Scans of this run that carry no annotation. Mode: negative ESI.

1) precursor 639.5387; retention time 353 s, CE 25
[355.2671,1000]|[89.0039,830]|[301.2191,759]|[347.3131,488]|[115.8474,465]|[456.2502,424]

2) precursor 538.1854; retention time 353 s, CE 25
[470.1982,1000]|[426.2077,898]|[414.2077,414]|[112.9842,340]|[457.1865,250]|[187.9410,206]|
[425.2011,159]|[231.9306,135]|[301.2204,128]|[144.9220,123]|[248.2746,109]|[85.9094,99]

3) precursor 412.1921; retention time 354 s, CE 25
[386.2126,1000]|[116.9276,565]|[412.1928,301]|[115.9196,291]|[99.9246,167]|[283.2641,132]|
[382.1811,120]|[368.2030,98]|[301.2308,87]|[366.1857,74]|[183.1490,63]

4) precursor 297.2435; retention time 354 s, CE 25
[297.2430,1000]|[160.9748,72]

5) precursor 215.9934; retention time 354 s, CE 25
[215.9930,1000]|[157.8620,25]|[144.0080,22]|[125.8722,17]

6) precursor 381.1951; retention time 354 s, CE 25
[381.1953,1000]|[114.9330,188]|[97.9302,43]|[113.9255,35]|[116.9274,27]|[369.1956,25]|
[337.2069,17]|[351.1841,16]|[99.9242,13]|[174.9557,10]

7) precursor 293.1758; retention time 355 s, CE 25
[236.1050,1000]|[293.1780,796]|[221.1542,696]|[220.1462,151]|[193.1598,73]|[249.1858,58]|
[96.9588,34]|[236.1329,21]

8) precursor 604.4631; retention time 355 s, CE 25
[604.4615,1000]|[248.9598,32]|[350.2380,28]|[112.9843,25]|[228.0895,21]|[352.2350,21]|
[351.2408,17]|[151.1123,16]|[180.9718,14]|[174.9556,11]|[435.1918,10]|[392.2478,10]|
[383.1037,10]|[109.0331,9]|[321.3013,9]|[419.6893,9]|[331.9096,9]|[446.8640,9]|
[206.8413,9]|[155.0748,9]|[439.0975,8]

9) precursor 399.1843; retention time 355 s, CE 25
[399.1844,1000]|[115.9200,117]|[194.9239,71]|[367.1933,60]|[148.9183,49]|[226.8335,42]|
[92.9277,40]|[301.2325,21]|[382.1794,17]

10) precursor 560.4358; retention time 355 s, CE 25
[560.4357,1000]|[288.9380,20]|[227.8867,19]|[301.2216,19]|[332.2344,12]|[174.8211,11]

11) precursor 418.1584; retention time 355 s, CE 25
[383.1888,1000]|[228.2436,384]|[134.8933,247]|[301.2418,245]|[110.9438,195]|[228.8639,166]|
[161.1504,157]|[93.8923,144]

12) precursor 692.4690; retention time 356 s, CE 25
[383.1894,1000]|[409.2053,990]|[116.9275,141]|[99.9248,38]|[301.2074,26]|[115.9199,25]

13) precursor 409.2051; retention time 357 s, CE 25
[409.2051,1000]|[116.9275,204]|[99.9248,66]|[115.9197,51]|[397.2051,26]|[365.2154,17]|
[379.1953,16]|[100.9325,10]|[405.1729,8]|[347.2045,6]|[117.9352,6]

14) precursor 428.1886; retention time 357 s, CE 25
[383.1895,1000]|[115.9197,727]|[99.9247,653]|[392.2037,440]|[118.8988,269]|[144.9226,253]|
[116.9275,156]|[301.2034,91]|[100.9322,90]|[301.2430,84]|[135.9024,55]

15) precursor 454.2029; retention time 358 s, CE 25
[409.2054,1000]|[115.9198,726]|[99.9247,678]|[144.9233,272]|[116.9278,118]|[301.2114,100]|
[112.9845,88]|[100.9328,65]|[110.9430,48]|[301.2460,46]|[391.4314,40]

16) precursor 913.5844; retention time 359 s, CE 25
[913.5845,1000]|[257.1549,59]|[605.3849,41]|[695.4174,11]|[277.1796,11]|[655.4194,7]|
[635.3948,7]|[857.5105,5]|[301.2291,5]

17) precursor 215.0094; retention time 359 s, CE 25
[215.0093,1000]|[215.1280,9]|[214.9603,8]|[215.0479,6]|[215.0578,6]|[214.9702,5]

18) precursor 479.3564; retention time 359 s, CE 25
[479.3562,1000]|[301.2080,11]|[119.8359,9]|[282.2509,5]

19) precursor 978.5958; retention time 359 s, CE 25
[301.2386,1000]|[110.9445,922]|[346.7368,870]|[86.0525,729]

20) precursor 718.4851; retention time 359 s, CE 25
[409.2053,1000]|[116.9276,67]|[115.9201,22]

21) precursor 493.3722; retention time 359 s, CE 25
[493.3719,1000]|[301.2258,34]|[288.9370,10]|[118.1061,7]|[141.0189,7]|[138.8776,7]|
[162.9976,6]

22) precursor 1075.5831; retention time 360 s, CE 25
[115.9197,1000]|[158.9745,558]|[301.2092,76]|[100.9324,54]|[99.9250,54]|[985.0156,33]|
[168.0530,32]|[201.1151,25]|[146.0876,25]

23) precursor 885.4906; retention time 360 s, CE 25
[279.2327,1000]|[817.5027,815]|[327.2330,583]|[283.2426,206]|[301.2166,146]|[279.2665,65]|
[185.0485,41]|[244.9201,36]|[720.0126,35]|[554.1230,34]|[769.3606,31]

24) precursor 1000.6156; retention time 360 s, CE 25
[84.0079,1000]|[227.2809,501]|[80.9156,331]|[301.2275,288]|[78.9178,265]|[168.0486,203]|
[110.9453,180]|[110.9374,165]|[240.0063,165]|[113.0039,154]|[87.0539,154]

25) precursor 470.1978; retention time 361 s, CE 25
[414.2108,1000]|[228.0655,745]|[301.2130,641]|[457.1888,640]|[426.2129,529]|[189.0883,434]|
[112.9848,411]|[273.0440,407]

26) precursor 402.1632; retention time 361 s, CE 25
[402.1638,1000]|[366.1847,213]|[129.9755,155]|[99.9250,154]|[358.8561,150]

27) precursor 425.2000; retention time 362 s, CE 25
[425.2019,1000]|[301.2237,188]|[288.9368,100]|[115.9196,89]|[393.2061,67]|[174.9551,66]|
[144.8957,66]|[361.2177,48]

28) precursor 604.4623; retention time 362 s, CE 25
[604.4619,1000]|[301.2173,49]|[278.9884,25]|[593.0049,24]|[246.0090,22]|[378.2278,22]|
[448.5097,22]|[191.2108,20]|[428.8892,19]

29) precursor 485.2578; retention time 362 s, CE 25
[115.9197,1000]|[453.1707,843]|[172.9545,156]|[110.9406,104]|[311.2930,103]|[121.1385,88]|
[123.9855,83]|[263.1730,82]|[281.3371,81]

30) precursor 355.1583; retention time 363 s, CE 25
[355.1576,1000]|[116.9273,302]|[301.2065,149]|[301.2413,125]|[99.9242,118]|[309.2805,101]|
[302.3163,89]|[263.8249,85]|[210.1866,79]|[343.7348,78]|[90.0839,74]

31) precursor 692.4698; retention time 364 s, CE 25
[409.2052,1000]|[383.1895,994]|[261.2779,121]|[165.1729,121]

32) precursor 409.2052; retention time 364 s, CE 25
[409.2050,1000]|[116.9275,193]|[99.9247,75]|[115.9198,55]|[397.2028,29]|[365.2140,19]|
[379.1937,17]|[301.2051,13]|[100.9323,8]|[405.1750,7]|[117.9361,6]

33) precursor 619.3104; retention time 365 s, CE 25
[158.9746,1000]|[115.9196,949]|[227.7787,143]|[227.8016,84]|[610.6603,80]|[301.2356,78]|
[100.9325,77]|[106.0157,58]|[133.9055,56]|[91.9295,56]|[603.4803,56]

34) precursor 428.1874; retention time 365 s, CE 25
[383.1884,1000]|[99.9249,739]|[115.9196,619]|[301.2269,461]|[144.9225,256]|[428.1837,244]|
[116.9275,138]|[164.2037,105]

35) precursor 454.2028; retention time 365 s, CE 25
[115.9196,1000]|[409.2058,1000]|[99.9246,984]|[144.9226,536]|[411.3972,287]|[301.2116,267]|
[112.9845,231]|[144.9024,226]|[88.0726,216]|[112.0070,212]|[100.9315,206]

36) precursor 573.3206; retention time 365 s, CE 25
[112.9845,1000]|[226.7978,201]|[226.8207,143]|[301.2110,119]|[301.2444,107]|[164.9265,99]|
[348.7708,88]|[471.3949,83]|[363.1986,82]|[251.9424,80]|[100.9805,71]

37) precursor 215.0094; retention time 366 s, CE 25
[215.0093,1000]|[215.1276,11]|[215.0580,8]|[215.0480,6]|[214.9606,6]

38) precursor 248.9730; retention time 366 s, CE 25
[248.9729,1000]|[112.9846,60]|[154.9724,8]

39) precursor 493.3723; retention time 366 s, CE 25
[493.3719,1000]|[465.2482,18]|[433.8405,15]|[230.0917,14]|[168.0575,14]|[464.2857,13]|
[317.0945,13]|[184.8276,13]|[224.1079,12]

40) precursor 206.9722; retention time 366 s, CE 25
[162.9822,1000]|[206.9725,538]|[118.9920,160]|[164.8943,98]|[163.1118,89]|[163.0756,86]|
[121.0288,78]|[163.0398,68]|[106.9556,36]|[78.9008,36]

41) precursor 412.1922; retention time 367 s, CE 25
[386.2128,1000]|[116.9276,505]|[301.2273,432]|[115.9199,315]|[99.9245,256]|[381.7303,135]

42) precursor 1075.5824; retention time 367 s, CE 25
[115.9200,1000]|[158.9752,444]|[284.0118,166]|[615.0547,152]|[577.8221,149]|[918.8145,149]|
[252.1969,140]|[277.8253,130]

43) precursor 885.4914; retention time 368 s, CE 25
[817.5021,1000]|[279.2324,906]|[327.2321,481]|[303.2326,448]|[301.2038,269]|[301.2434,195]|
[283.2426,148]|[454.8980,139]|[350.7436,137]|[560.9540,136]|[151.1115,133]|[256.9445,125]|
[497.6873,120]

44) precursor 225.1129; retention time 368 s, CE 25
[225.1133,1000]|[207.1010,249]|[181.0855,228]|[181.1221,211]|[181.1585,194]|[120.1307,131]

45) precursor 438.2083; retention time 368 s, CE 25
[301.2136,1000]|[412.2285,934]|[116.9273,828]|[115.9193,390]

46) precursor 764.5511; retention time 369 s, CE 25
[764.5506,1000]|[84.9491,37]|[191.1336,13]|[191.1518,8]|[303.2311,7]|[130.0076,6]

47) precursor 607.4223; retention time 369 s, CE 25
[301.2373,1000]|[513.9884,550]|[290.9422,467]|[236.0689,445]

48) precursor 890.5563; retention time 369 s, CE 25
[830.5382,1000]|[301.2056,848]|[327.2332,837]|[279.2335,451]|[295.2275,436]|[445.9586,353]|
[129.9321,335]|[352.9731,331]|[96.0166,331]|[110.9369,313]|[271.0296,293]

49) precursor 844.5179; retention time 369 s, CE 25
[301.2318,1000]|[329.2478,964]|[844.5147,790]|[330.2506,767]|[784.5291,740]|[303.2326,460]|
[532.2663,425]|[168.0474,374]|[744.6569,362]|[270.7611,362]|[271.9280,354]|[368.8910,350]

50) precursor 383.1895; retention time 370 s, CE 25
[383.1892,1000]|[116.9276,176]|[99.9246,68]|[115.9194,32]|[339.1981,27]|[371.1888,23]|
[100.9250,19]|[229.0365,19]|[353.1766,17]|[215.2221,13]

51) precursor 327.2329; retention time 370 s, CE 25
[327.2307,1000]|[283.2432,502]|[301.2343,364]|[144.9031,138]|[269.7833,121]|[159.9912,119]

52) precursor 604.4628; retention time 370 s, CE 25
[604.4622,1000]|[301.2199,42]|[350.2366,28]|[455.2720,27]|[81.1065,21]

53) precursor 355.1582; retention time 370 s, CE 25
[355.1579,1000]|[116.9276,214]|[301.2198,177]|[99.9246,101]|[115.9202,66]|[233.2782,51]|
[118.1387,50]

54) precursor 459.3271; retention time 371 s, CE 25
[459.3271,1000]|[226.5897,57]|[301.2268,36]|[350.6279,18]|[294.6560,17]|[87.6624,15]|
[76.7437,15]|[427.1402,15]

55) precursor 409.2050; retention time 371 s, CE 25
[409.2050,1000]|[116.9273,197]|[99.9246,80]|[227.7821,63]|[115.9197,52]|[301.2212,34]|
[397.2042,33]|[379.1936,29]|[110.9512,26]|[365.2213,25]|[118.9741,24]|[110.9421,23]|
[159.9067,22]

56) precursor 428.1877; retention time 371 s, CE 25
[383.1886,1000]|[99.9249,984]|[115.9195,826]|[401.7930,268]|[229.2825,255]|[346.2363,237]|
[169.9234,208]|[229.2590,166]

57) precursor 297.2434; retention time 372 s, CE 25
[297.2430,1000]|[297.2092,67]|[297.1679,33]|[297.2730,19]

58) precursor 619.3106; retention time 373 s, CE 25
[158.9750,1000]|[115.9200,852]|[278.9157,728]|[110.9403,553]|[111.0398,510]|[192.0707,499]

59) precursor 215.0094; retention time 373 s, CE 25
[215.0092,1000]|[215.1280,9]|[215.0578,8]|[215.0483,7]|[214.9599,6]

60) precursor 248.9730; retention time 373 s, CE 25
[248.9728,1000]|[112.9846,51]|[154.9724,8]

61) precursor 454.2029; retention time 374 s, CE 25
[301.2250,1000]|[409.2035,788]|[115.9193,667]|[144.8990,456]|[422.1238,441]|[420.7468,438]|
[336.7250,424]|[441.0883,404]|[185.1140,385]|[149.9565,376]|[336.6789,350]

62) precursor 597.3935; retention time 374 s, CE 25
[226.7928,1000]|[226.8188,977]|[301.2332,529]|[497.0285,461]|[369.3127,450]|[187.0914,439]|
[110.9339,423]|[95.9506,389]

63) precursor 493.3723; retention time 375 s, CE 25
[493.3717,1000]|[301.2287,30]|[447.2399,22]|[314.2883,16]|[347.3910,16]|[350.9472,15]

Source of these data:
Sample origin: Mus musculus
Acquired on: Thermo Q Exactive Plus Orbitrap
Preparation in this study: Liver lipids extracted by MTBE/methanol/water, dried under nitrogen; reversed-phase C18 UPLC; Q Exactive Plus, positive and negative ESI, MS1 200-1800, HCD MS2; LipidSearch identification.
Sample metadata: material: liver; time: 3 h NAC; method: negative mode, reversed phase C18; genotype: wild type; treatment: 24 h fasting then N-acetylcysteine
Study: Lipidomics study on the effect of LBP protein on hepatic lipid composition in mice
